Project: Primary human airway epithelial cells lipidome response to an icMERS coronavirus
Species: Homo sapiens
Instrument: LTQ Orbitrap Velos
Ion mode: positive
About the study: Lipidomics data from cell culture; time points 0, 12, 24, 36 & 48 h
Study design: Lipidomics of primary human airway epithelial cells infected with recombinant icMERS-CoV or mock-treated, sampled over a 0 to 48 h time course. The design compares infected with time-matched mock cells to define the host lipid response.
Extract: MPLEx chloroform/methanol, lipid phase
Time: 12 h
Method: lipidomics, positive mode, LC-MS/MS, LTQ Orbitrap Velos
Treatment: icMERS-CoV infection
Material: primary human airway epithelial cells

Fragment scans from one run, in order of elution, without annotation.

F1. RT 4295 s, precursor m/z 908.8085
**high (over 30%)** 626.656, 625.650, 627.654, 652.662
**mid (10 to 30%)** 892.918, 891.913, 624.683, 651.702, 628.667, 653.723
**low (up to 10%)** 599.662, 623.611, 601.769, 602.744, 600.636, 604.711, 605.735

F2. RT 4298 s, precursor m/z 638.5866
**high (over 30%)** 620.776, 619.863
**mid (10 to 30%)** 582.322, 311.242, 621.718, 300.355, 301.292, 579.453, 580.546, 548.741, 518.589, 602.598, 594.600, 562.535, 564.444, 520.902, 578.769, 603.703
**low (up to 10%)** 492.672, 629.775, 576.803, 593.518, 606.097, 536.510, 462.389, 447.400, 399.455, 329.366

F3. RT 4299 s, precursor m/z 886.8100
**high (over 30%)** 603.683, 870.010, 604.672, 602.714, 869.048, 629.689, 601.662, 628.678, 630.722
**mid (10 to 30%)** 587.751, 589.629, 605.694, 615.748
**low (up to 10%)** 563.714, 868.071, 627.702, 564.755, 852.056, 561.641, 617.704, 826.766, 529.636, 530.667, 613.807, 562.704, 841.132, 844.923, 575.728

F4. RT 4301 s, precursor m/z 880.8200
**high (over 30%)** 579.680, 607.680, 578.678, 581.656, 580.677, 606.720
**mid (10 to 30%)** 577.678, 863.991, 605.722, 553.646, 552.637
**low (up to 10%)** 863.293

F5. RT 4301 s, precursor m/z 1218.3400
**high (over 30%)** 609.674, 610.678, 608.670

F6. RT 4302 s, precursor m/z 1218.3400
**high (over 30%)** 609.804, 608.843, 610.773

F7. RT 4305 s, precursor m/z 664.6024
**high (over 30%)** 608.542
**mid (10 to 30%)** 607.564, 552.519
**low (up to 10%)** 646.763, 369.422, 647.795, 629.804

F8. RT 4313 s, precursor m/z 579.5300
**high (over 30%)** 562.755
**mid (10 to 30%)** 239.213, 267.274
**low (up to 10%)** 266.285, 265.262

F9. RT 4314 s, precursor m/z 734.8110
**high (over 30%)** 717.769
**low (up to 10%)** 184.051, 716.204

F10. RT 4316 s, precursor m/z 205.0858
**high (over 30%)** 130.122, 151.072, 102.980

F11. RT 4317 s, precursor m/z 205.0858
**high (over 30%)** 149.101, 187.220, 145.188
**mid (10 to 30%)** 119.103, 163.186, 146.078, 109.114
**low (up to 10%)** 95.133, 143.179, 161.203, 82.993, 142.123

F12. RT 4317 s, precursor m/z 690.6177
**high (over 30%)** 184.073, 109.101, 167.050, 375.032, 164.017, 257.256, 243.907
